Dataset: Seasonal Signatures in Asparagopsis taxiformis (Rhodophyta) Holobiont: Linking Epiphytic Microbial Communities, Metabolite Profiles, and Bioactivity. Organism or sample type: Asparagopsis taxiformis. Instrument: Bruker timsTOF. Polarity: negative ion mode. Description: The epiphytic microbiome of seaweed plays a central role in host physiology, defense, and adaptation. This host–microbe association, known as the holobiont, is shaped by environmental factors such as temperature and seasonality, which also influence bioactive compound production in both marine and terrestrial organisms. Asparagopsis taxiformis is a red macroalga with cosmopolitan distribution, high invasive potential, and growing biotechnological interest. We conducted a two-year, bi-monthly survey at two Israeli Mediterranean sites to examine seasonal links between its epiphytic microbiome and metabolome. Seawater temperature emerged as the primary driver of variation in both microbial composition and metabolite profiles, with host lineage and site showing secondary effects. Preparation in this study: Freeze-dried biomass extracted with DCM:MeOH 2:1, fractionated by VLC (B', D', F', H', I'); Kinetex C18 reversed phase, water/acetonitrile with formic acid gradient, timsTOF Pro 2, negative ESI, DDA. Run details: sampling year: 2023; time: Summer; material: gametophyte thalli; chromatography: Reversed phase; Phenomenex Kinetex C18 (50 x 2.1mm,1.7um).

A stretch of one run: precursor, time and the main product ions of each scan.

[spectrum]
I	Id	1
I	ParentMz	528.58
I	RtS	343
mass/charge,Height
126.91,100
182.82,3
215.54,3
248.76,24
250.75,42
252.75,14
330.74,3
366.80,3
370.74,9

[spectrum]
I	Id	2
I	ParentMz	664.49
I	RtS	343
mass/charge,Height
126.90,37
184.82,25
396.84,27
422.73,27
424.73,100

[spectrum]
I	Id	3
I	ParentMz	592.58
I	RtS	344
mass/charge,Height
126.91,100
206.99,2

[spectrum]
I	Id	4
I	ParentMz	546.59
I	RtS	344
mass/charge,Height
126.91,100
180.83,1
320.78,1

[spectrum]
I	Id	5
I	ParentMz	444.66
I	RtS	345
mass/charge,Height
126.91,100

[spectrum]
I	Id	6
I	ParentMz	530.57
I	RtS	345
mass/charge,Height
126.91,93
157.84,8
199.93,7
248.76,29
250.75,100
252.75,78
254.75,13
370.74,21
372.73,19

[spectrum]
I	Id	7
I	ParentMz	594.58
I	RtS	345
mass/charge,Height
126.91,100
141.02,1
228.81,1
322.76,2
490.70,1

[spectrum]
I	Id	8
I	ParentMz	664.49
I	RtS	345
mass/charge,Height
126.90,69
228.81,53
420.73,56
422.73,100
424.73,52
501.66,49
503.65,82

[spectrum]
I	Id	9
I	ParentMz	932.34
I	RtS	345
mass/charge,Height
126.91,100
464.67,1
466.66,2
546.59,2
592.58,1
594.58,1

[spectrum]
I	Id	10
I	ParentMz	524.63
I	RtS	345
mass/charge,Height
126.91,100
248.76,4
364.73,9
366.73,5

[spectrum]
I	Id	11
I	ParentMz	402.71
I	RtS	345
mass/charge,Height
126.91,100

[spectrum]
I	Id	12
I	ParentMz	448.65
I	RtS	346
mass/charge,Height
126.91,100
158.84,1
160.84,1

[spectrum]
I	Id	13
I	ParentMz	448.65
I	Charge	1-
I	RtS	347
mass/charge,Height
126.91,100

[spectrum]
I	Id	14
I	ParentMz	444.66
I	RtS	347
mass/charge,Height
126.91,100

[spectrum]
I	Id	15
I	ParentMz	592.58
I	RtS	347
mass/charge,Height
126.91,100

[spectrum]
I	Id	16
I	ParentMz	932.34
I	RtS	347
mass/charge,Height
126.91,100
464.67,2
466.66,2
594.58,1

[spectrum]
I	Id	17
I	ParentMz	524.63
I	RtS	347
mass/charge,Height
126.91,100
188.03,5
216.83,5
284.87,4
285.81,11
364.73,11
365.72,6
366.73,9

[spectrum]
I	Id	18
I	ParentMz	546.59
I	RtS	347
mass/charge,Height
126.90,100
322.75,1

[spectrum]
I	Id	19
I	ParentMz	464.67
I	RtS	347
mass/charge,Height
126.90,100

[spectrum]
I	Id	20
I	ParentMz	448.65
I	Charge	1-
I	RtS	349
mass/charge,Height
126.91,100

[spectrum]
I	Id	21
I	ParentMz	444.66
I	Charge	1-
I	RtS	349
mass/charge,Height
126.91,100

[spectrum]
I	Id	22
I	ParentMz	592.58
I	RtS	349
mass/charge,Height
126.91,100

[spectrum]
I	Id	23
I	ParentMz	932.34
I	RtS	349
mass/charge,Height
126.91,100
464.67,1
466.66,2
546.59,2

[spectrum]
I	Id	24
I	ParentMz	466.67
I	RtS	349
mass/charge,Height
126.91,100
465.15,10

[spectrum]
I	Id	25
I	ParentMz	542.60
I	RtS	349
mass/charge,Height
126.90,100
320.76,2
327.23,1

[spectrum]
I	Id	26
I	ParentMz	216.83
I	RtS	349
mass/charge,Height
172.84,100

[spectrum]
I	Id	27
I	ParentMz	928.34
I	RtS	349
mass/charge,Height
126.91,100
464.67,3
542.59,1
544.59,1
546.59,2
592.58,1

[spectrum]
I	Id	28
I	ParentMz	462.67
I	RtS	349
mass/charge,Height
126.90,100

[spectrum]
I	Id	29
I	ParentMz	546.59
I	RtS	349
mass/charge,Height
126.91,100

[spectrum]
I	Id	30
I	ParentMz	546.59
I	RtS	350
mass/charge,Height
126.91,100

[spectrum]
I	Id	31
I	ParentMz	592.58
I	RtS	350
mass/charge,Height
126.91,100

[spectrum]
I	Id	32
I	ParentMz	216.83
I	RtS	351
mass/charge,Height
172.84,100

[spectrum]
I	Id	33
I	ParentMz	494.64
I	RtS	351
mass/charge,Height
126.91,100

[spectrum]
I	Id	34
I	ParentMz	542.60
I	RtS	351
mass/charge,Height
126.91,100

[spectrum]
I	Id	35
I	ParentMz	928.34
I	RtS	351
mass/charge,Height
126.90,100
464.67,2
544.59,1
592.58,2

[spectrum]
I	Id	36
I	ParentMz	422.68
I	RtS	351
mass/charge,Height
126.91,100

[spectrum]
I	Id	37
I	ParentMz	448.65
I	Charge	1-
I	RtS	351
mass/charge,Height
126.91,100

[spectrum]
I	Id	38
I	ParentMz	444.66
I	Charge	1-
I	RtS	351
mass/charge,Height
126.91,100

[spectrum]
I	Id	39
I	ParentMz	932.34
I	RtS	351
mass/charge,Height
126.91,100
464.67,2
466.66,1
546.59,1
594.58,1

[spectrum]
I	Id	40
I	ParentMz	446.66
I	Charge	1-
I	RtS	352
mass/charge,Height
126.91,100

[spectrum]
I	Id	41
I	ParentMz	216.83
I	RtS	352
mass/charge,Height
172.84,100

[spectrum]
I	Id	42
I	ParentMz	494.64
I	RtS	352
mass/charge,Height
126.90,100

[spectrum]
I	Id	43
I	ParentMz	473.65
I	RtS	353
mass/charge,Height
195.03,57
231.89,100
310.88,61

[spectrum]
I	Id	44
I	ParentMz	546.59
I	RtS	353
mass/charge,Height
126.91,100

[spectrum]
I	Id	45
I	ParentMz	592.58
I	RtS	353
mass/charge,Height
126.91,100
320.76,2

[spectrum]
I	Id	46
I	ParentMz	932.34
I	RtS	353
mass/charge,Height
126.90,100
464.67,1
466.66,2
546.59,1

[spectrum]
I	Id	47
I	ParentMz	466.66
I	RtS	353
mass/charge,Height
126.91,100

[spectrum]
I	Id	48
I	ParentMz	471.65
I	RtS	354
mass/charge,Height
121.97,81
126.91,96
231.89,100
389.73,81

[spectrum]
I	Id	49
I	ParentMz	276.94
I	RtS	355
mass/charge,Height
126.91,100
276.94,15

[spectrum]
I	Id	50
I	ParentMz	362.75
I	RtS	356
mass/charge,Height
174.92,100

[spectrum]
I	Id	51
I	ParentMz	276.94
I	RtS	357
mass/charge,Height
126.91,100
217.92,7
276.94,15

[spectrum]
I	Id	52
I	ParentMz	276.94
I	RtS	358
mass/charge,Height
126.91,100
276.94,12

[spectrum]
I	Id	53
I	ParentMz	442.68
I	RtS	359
mass/charge,Height
126.91,100
334.90,11
365.16,11

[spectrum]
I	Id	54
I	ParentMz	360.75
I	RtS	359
mass/charge,Height
200.92,100

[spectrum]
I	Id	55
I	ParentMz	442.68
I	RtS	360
mass/charge,Height
111.17,11
126.91,100
334.90,14

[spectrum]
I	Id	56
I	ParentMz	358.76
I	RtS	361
mass/charge,Height
200.92,100
202.91,52
294.90,43

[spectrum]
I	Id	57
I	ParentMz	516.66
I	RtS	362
mass/charge,Height
126.91,100
356.82,15

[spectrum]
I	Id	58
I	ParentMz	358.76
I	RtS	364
mass/charge,Height
160.84,54
200.92,100
202.91,52
230.85,62
274.94,55
278.83,54

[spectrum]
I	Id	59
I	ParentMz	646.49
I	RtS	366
mass/charge,Height
126.91,100
180.83,19
184.82,18
248.76,24
250.75,45
252.75,29
288.74,19
316.81,21
316.81,25
317.82,19
394.73,31

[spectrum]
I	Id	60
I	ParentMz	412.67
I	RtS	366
mass/charge,Height
205.11,100

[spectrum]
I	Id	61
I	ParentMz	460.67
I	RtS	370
mass/charge,Height
126.91,100
398.80,54

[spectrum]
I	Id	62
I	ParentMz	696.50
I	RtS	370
mass/charge,Height
126.90,100
442.74,94
696.51,87

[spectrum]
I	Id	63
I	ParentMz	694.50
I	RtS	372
mass/charge,Height
126.91,100
182.82,33
230.81,24
440.75,36
442.74,33
452.74,42
454.74,45
535.65,26
608.42,29
694.51,53
